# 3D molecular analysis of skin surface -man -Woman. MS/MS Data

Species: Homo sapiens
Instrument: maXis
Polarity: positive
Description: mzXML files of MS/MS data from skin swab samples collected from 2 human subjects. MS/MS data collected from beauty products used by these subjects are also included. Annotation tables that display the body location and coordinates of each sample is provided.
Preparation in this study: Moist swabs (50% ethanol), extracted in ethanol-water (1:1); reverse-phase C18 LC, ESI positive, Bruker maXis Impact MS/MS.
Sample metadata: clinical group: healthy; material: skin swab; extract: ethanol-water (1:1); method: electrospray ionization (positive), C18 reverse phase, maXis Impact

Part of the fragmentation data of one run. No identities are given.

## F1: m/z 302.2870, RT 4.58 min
30-100%: [266.249]
5-30%: [100.957 / 109.101 / 137.064 / 144.982 / 160.108 / 171.014 / 178.844 / 183.180 / 203.048 / 233.163 / 234.230 / 236.235 / 237.242 / 248.136 / 259.899 / 267.255 / 285.260]

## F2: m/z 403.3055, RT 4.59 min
30-100%: [226.215]
5-30%: [135.082 / 146.096 / 210.129 / 217.139 / 226.046 / 226.172 / 226.250 / 226.289 / 227.219 / 233.157 / 242.979 / 269.055 / 270.235 / 309.122 / 335.181 / 371.246 / 401.178]

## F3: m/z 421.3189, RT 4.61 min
30-100%: [111.055 / 114.890 / 155.106 / 165.086 / 177.887 / 217.045 / 226.214 / 250.147 / 265.145 / 296.974 / 344.218 / 346.696 / 347.063 / 363.939 / 370.180 / 385.248 / 388.253 / 403.804]

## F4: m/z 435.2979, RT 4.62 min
30-100%: [198.996 / 266.154 / 267.165 / 281.134 / 283.060 / 293.152 / 313.892 / 317.148 / 321.936 / 367.089 / 373.219 / 374.196 / 400.154 / 401.185 / 401.831 / 417.265 / 433.227 / 433.257]

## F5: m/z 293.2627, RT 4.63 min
30-100%: [105.071 / 142.123 / 160.135 / 186.224 / 203.093 / 219.026 / 236.052 / 271.138 / 291.189]
5-30%: [95.086 / 102.090 / 143.925 / 161.139 / 202.022 / 217.060 / 231.137 / 252.127 / 277.224]

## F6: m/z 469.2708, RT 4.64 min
30-100%: [124.052 / 183.074 / 223.127 / 235.072 / 251.095 / 281.184 / 287.189 / 309.105 / 311.123 / 351.213 / 381.180 / 412.266 / 427.130 / 431.137 / 442.110 / 452.286 / 467.202 / 467.231]

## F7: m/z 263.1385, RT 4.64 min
30-100%: [112.997 / 161.129 / 218.070 / 219.002 / 221.030 / 223.043 / 224.133 / 227.182 / 228.171 / 233.135 / 243.096 / 247.128 / 261.107 / 261.136]
5-30%: [227.869 / 236.780 / 239.080 / 257.138]

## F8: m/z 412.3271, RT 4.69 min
30-100%: [111.080 / 167.051 / 184.996 / 225.153 / 227.170 / 244.831 / 249.081 / 251.200 / 283.133 / 294.220 / 347.890 / 352.942 / 353.233 / 375.182 / 380.206 / 407.069 / 410.180 / 410.213]

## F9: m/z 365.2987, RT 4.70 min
30-100%: [195.085 / 208.072 / 237.157 / 241.241 / 262.219 / 265.103 / 291.138 / 301.183 / 306.912 / 307.271 / 307.323 / 308.297 / 310.218 / 318.151 / 321.268 / 323.172 / 349.138 / 363.222]

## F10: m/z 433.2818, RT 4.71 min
30-100%: [83.081 / 139.049 / 145.101 / 171.069 / 174.096 / 205.117 / 227.125 / 245.071 / 261.158 / 266.222 / 293.138 / 305.025 / 351.164 / 366.354 / 367.162 / 388.202 / 390.232 / 424.723]

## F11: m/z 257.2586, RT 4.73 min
30-100%: [103.085 / 150.983 / 151.147 / 159.127 / 207.057 / 218.017 / 219.210 / 221.157 / 224.118 / 238.130 / 239.150 / 255.170]
5-30%: [196.985 / 221.258 / 225.975 / 237.176 / 237.209]

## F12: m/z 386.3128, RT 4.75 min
30-100%: [90.910 / 119.082 / 141.084 / 143.107 / 178.076 / 226.214 / 287.196 / 303.186 / 309.200 / 312.962 / 326.052 / 326.875 / 345.175 / 349.235 / 355.102 / 367.246 / 384.190 / 384.245]

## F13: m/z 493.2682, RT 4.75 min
30-100%: [165.875 / 207.897 / 208.175 / 234.090 / 249.144 / 265.181 / 279.036 / 295.152 / 373.019 / 375.140 / 382.098 / 397.217 / 399.139 / 403.149 / 431.195 / 446.263 / 473.348 / 491.263]

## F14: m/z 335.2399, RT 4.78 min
30-100%: [137.066 / 165.064 / 167.144 / 193.001 / 195.102 / 218.894 / 244.022 / 245.171 / 272.165 / 273.177 / 274.831 / 293.108 / 306.672 / 315.273 / 317.776 / 333.140 / 333.166 / 333.198]

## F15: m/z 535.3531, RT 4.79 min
30-100%: [135.123 / 165.099 / 183.066 / 184.069 / 246.094 / 249.157 / 260.076 / 267.133 / 271.250 / 296.196 / 393.218 / 425.175 / 427.019 / 476.971 / 503.248 / 518.320 / 533.263 / 533.311]

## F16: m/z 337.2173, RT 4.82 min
30-100%: [253.117 / 280.078 / 335.221]
5-30%: [99.038 / 108.993 / 131.000 / 144.982 / 181.060 / 183.063 / 190.100 / 240.183 / 247.053 / 268.005 / 293.166 / 295.132 / 317.215 / 321.147 / 335.181]

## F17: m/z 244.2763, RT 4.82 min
30-100%: [93.031 / 120.081 / 120.112 / 149.013 / 163.116 / 183.064 / 207.137 / 209.095 / 242.114]

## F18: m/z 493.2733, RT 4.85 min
30-100%: [157.053 / 167.071 / 167.105 / 177.050 / 179.105 / 183.111 / 245.130 / 254.179 / 281.194 / 291.200 / 335.177 / 363.233 / 377.255 / 407.014 / 474.353 / 477.309 / 490.281 / 491.311]

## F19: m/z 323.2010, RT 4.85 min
30-100%: [155.042 / 160.057 / 165.091 / 197.024 / 199.072 / 200.089 / 211.074 / 221.057 / 241.124 / 267.135 / 280.204 / 281.254 / 283.263 / 303.747 / 305.167 / 305.209 / 307.191 / 321.226]

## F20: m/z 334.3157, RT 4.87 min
30-100%: [162.090 / 183.039 / 220.016 / 221.033 / 225.221 / 235.096 / 251.240 / 256.159 / 261.104 / 272.887 / 275.137 / 298.266 / 299.275 / 306.173 / 310.071 / 316.285 / 317.299 / 318.212]

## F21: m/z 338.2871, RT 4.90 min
30-100%: [120.881 / 125.098 / 128.065 / 136.070 / 140.925 / 207.094 / 213.021 / 243.007 / 247.069 / 258.951 / 273.187 / 289.352 / 307.665 / 321.204 / 323.266 / 331.660 / 333.271 / 336.176]

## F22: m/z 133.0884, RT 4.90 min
30-100%: [104.051 / 106.062 / 118.051]

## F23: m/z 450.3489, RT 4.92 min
30-100%: [97.066 / 147.117 / 159.117 / 211.155 / 223.058 / 227.173 / 313.149 / 321.254 / 340.275 / 349.217 / 372.246 / 390.240 / 413.718 / 414.301 / 415.302 / 421.277 / 432.282 / 448.245]

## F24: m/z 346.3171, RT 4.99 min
30-100%: [95.086 / 227.197 / 344.287]
5-30%: [123.083 / 181.022 / 186.950 / 205.231 / 241.232 / 271.246 / 282.307 / 288.932 / 307.156 / 344.188]
0-5%: [146.033 / 205.856]

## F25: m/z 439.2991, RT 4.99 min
30-100%: [146.093 / 156.958 / 174.107 / 175.011 / 191.034 / 195.110 / 209.055 / 212.986 / 239.911 / 349.228 / 363.032 / 378.996 / 394.284 / 395.232 / 399.234 / 416.113 / 423.321 / 437.261]

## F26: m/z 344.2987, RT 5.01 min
30-100%: [92.902 / 130.074 / 154.025 / 155.104 / 166.912 / 202.028 / 204.209 / 227.209 / 240.225 / 244.940 / 256.121 / 285.208 / 286.212 / 296.946 / 307.215 / 311.208 / 332.171 / 342.772]

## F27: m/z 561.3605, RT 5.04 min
30-100%: [109.115 / 135.005 / 206.027 / 207.791 / 227.121 / 228.137 / 237.056 / 245.148 / 373.224 / 401.208 / 403.221 / 415.225 / 431.314 / 452.925 / 533.331 / 543.313 / 543.346 / 544.314]

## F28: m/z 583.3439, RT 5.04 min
30-100%: [123.116 / 201.064 / 331.199 / 353.214 / 373.242 / 392.263 / 428.743 / 435.864 / 445.338 / 481.204 / 499.104 / 522.317 / 535.193 / 546.309 / 572.134 / 580.015 / 581.331 / 581.799]

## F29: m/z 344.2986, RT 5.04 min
30-100%: [135.023 / 135.116 / 150.970 / 163.080 / 165.022 / 176.063 / 208.198 / 212.046 / 247.106 / 282.932 / 283.160 / 285.203 / 291.193 / 299.155 / 309.210 / 311.225 / 327.130 / 329.171]

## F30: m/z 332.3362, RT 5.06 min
30-100%: [93.071 / 111.114 / 123.061 / 146.100 / 177.132 / 221.015 / 264.271 / 270.938 / 273.226 / 274.154 / 277.230 / 282.290 / 290.897 / 292.896 / 294.278 / 308.695 / 314.262 / 332.341]

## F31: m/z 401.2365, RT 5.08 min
30-100%: [77.102 / 115.039 / 145.049 / 171.139 / 176.901 / 196.184 / 253.158 / 267.161 / 277.071 / 282.266 / 318.155 / 331.188 / 341.171 / 382.257 / 384.693 / 392.208 / 398.285 / 399.254]

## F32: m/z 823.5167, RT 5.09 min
30-100%: [251.107 / 261.905 / 310.152 / 347.155 / 355.901 / 429.139 / 430.232 / 437.189 / 487.225 / 561.955 / 634.238 / 722.907 / 735.050 / 760.677 / 765.867 / 813.797 / 821.119 / 821.576]

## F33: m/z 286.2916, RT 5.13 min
30-100%: [268.264 / 269.266]
5-30%: [91.058 / 107.973 / 113.105 / 128.967 / 130.998 / 162.134 / 164.999 / 176.997 / 183.015 / 201.048 / 207.108 / 210.080 / 222.129 / 241.062 / 249.112 / 284.293]

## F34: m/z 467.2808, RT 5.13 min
30-100%: [118.070 / 140.064 / 162.070 / 163.070 / 171.137 / 278.116 / 305.181 / 333.078 / 339.109 / 349.693 / 352.153 / 395.312 / 419.706 / 423.129 / 456.749 / 464.994 / 465.233 / 465.280]

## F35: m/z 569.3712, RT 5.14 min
30-100%: [193.219 / 333.027 / 354.139 / 365.189 / 423.039 / 453.099 / 467.060 / 473.685 / 511.274 / 526.496 / 533.285 / 533.795 / 539.484 / 541.505 / 555.332 / 566.339 / 567.346 / 567.445]

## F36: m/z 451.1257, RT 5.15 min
30-100%: [144.075 / 165.005 / 171.137 / 199.991 / 225.117 / 254.052 / 255.262 / 323.319 / 334.154 / 387.293 / 392.212 / 395.300 / 409.189 / 415.270 / 448.207 / 448.241 / 449.234 / 449.282]

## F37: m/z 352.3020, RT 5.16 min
30-100%: [95.086 / 123.065 / 151.000 / 160.138 / 161.059 / 161.076 / 255.265 / 283.267 / 323.216 / 335.214 / 337.246 / 350.225]
5-30%: [218.170 / 300.363]

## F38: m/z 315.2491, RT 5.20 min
30-100%: [107.040 / 119.085 / 119.106 / 124.039 / 181.063 / 199.142 / 207.100 / 221.080 / 253.127 / 255.157 / 255.962 / 274.151 / 279.242 / 281.238 / 295.157 / 307.156 / 310.682 / 313.213]

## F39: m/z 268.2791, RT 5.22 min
30-100%: [92.092 / 95.088 / 147.064 / 159.122 / 190.095 / 194.216 / 199.052 / 214.995 / 238.249 / 251.201 / 253.874 / 260.953 / 261.075 / 266.161]
5-30%: [132.050 / 225.141]

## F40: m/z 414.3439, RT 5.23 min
30-100%: [119.082 / 207.108 / 220.968 / 239.156 / 265.155 / 268.272 / 310.892 / 324.153 / 337.257 / 353.153 / 353.963 / 354.997 / 359.175 / 389.379 / 395.055 / 395.280 / 399.243 / 412.371]

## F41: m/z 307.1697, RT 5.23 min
30-100%: [114.066 / 121.848 / 139.117 / 143.107 / 166.974 / 195.110 / 211.158 / 219.108 / 227.053 / 249.144 / 261.107 / 263.085 / 287.206 / 289.206 / 291.206 / 305.154 / 305.295]
5-30%: [171.100]

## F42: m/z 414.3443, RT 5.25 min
30-100%: [133.106 / 140.128 / 147.108 / 189.089 / 216.931 / 223.061 / 241.962 / 295.121 / 311.148 / 312.920 / 355.263 / 366.234 / 367.154 / 369.128 / 371.245 / 372.162 / 372.270 / 383.235]

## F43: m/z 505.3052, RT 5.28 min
30-100%: [109.101 / 116.012 / 209.156 / 216.038 / 235.072 / 281.088 / 282.849 / 289.186 / 335.232 / 380.924 / 384.252 / 393.315 / 394.311 / 419.156 / 469.334 / 480.746 / 503.274 / 503.327]

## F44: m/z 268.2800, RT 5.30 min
30-100%: [93.877 / 152.146 / 169.047 / 178.073 / 185.007 / 196.913 / 206.159 / 208.169 / 216.134 / 218.155 / 227.078 / 236.089 / 239.252 / 243.224 / 243.727 / 245.083 / 248.139 / 266.245]

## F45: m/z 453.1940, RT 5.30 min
30-100%: [111.080 / 145.106 / 159.074 / 171.069 / 189.119 / 230.019 / 237.151 / 248.005 / 297.200 / 307.190 / 337.750 / 338.164 / 367.207 / 369.193 / 369.813 / 414.273 / 451.262 / 451.327]

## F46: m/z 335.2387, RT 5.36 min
30-100%: [123.125 / 149.055 / 211.097 / 214.770 / 218.817 / 235.175 / 245.068 / 247.200 / 253.158 / 259.124 / 259.306 / 273.173 / 276.108 / 278.149 / 278.212 / 295.132 / 301.103 / 333.194]

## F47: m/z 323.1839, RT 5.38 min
30-100%: [176.083 / 177.089 / 279.142 / 321.204]
5-30%: [115.061 / 123.041 / 131.049 / 131.084 / 136.049 / 161.038 / 171.082 / 222.067 / 233.062 / 237.044 / 243.104 / 260.166 / 265.110 / 272.105]

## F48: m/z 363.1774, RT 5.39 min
30-100%: [104.049 / 113.069 / 132.984 / 167.110 / 211.062 / 247.829 / 249.213 / 268.216 / 293.091 / 302.019 / 305.094 / 315.166 / 326.309 / 344.314 / 345.204 / 345.326 / 347.326 / 359.371]

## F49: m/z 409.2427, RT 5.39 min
30-100%: [91.932 / 117.069 / 165.033 / 165.056 / 168.030 / 205.057 / 259.066 / 276.085 / 295.179 / 305.101 / 305.136 / 316.149 / 322.093 / 357.706 / 389.273 / 406.348 / 407.196 / 407.244]

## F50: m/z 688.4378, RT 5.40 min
30-100%: [141.088 / 200.166 / 257.186 / 308.308 / 321.047 / 344.318 / 350.199 / 362.323 / 365.136 / 369.197 / 502.337 / 639.813 / 655.387 / 665.019 / 667.361 / 671.461 / 677.401 / 685.809]

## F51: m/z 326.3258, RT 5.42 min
30-100%: [169.091 / 229.193 / 278.292 / 285.282 / 286.280 / 308.296 / 312.290]
5-30%: [92.052 / 113.983 / 118.917 / 123.015 / 133.962 / 225.093 / 266.212 / 267.226 / 294.909 / 308.325 / 324.164]

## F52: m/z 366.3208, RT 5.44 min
30-100%: [131.089 / 167.069 / 169.122 / 195.032 / 195.060 / 195.096 / 249.147 / 254.119 / 261.181 / 272.201 / 275.203 / 277.178 / 285.119 / 307.191 / 319.157 / 350.311 / 364.277 / 364.334]

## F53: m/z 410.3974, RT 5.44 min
30-100%: [143.987 / 145.901 / 199.089 / 219.135 / 251.098 / 254.201 / 254.287 / 264.893 / 288.114 / 291.196 / 323.226 / 329.149 / 349.269 / 369.193 / 369.269 / 376.326 / 383.223 / 408.183]

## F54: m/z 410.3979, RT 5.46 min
30-100%: [101.055 / 107.065 / 115.030 / 142.033 / 163.989 / 239.221 / 243.134 / 265.200 / 282.136 / 294.151 / 351.153 / 351.351 / 352.340 / 355.139 / 377.270 / 393.348 / 395.296 / 403.692]

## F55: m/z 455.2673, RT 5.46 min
30-100%: [218.155 / 221.119 / 234.118 / 239.129 / 253.212 / 256.293 / 293.142 / 319.192 / 352.123 / 360.696 / 392.953 / 413.267 / 413.301 / 416.150 / 438.244 / 452.248 / 453.260 / 453.315]

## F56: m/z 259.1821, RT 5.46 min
30-100%: [125.094 / 185.050 / 198.127 / 202.186 / 213.108 / 239.726 / 257.259]

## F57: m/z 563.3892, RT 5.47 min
30-100%: [120.088 / 137.059 / 149.135 / 247.109 / 284.172 / 328.316 / 363.203 / 372.343 / 377.212 / 401.261 / 408.163 / 486.566 / 519.383 / 525.328 / 529.404 / 537.009 / 561.219 / 561.343]

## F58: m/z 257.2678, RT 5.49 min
30-100%: [121.100 / 123.112 / 165.056 / 170.824 / 174.988 / 195.099 / 201.019 / 214.138 / 214.951 / 217.086 / 218.022 / 219.205 / 220.211 / 223.207 / 231.876 / 255.122 / 255.300]
5-30%: [203.062]

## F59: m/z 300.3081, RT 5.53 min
30-100%: [282.281 / 283.281]
5-30%: [75.024 / 92.020 / 93.071 / 105.034 / 121.102 / 188.119 / 188.966 / 223.751 / 227.065 / 239.230 / 240.102 / 252.270 / 264.267 / 265.262 / 276.254 / 291.067]

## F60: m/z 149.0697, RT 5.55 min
30-100%: [93.075 / 95.111 / 96.080 / 105.032 / 105.052 / 106.062 / 110.009 / 120.110 / 128.958 / 128.990 / 131.064 / 131.999 / 132.069 / 134.095 / 135.102 / 147.092 / 147.115]
5-30%: [146.970]
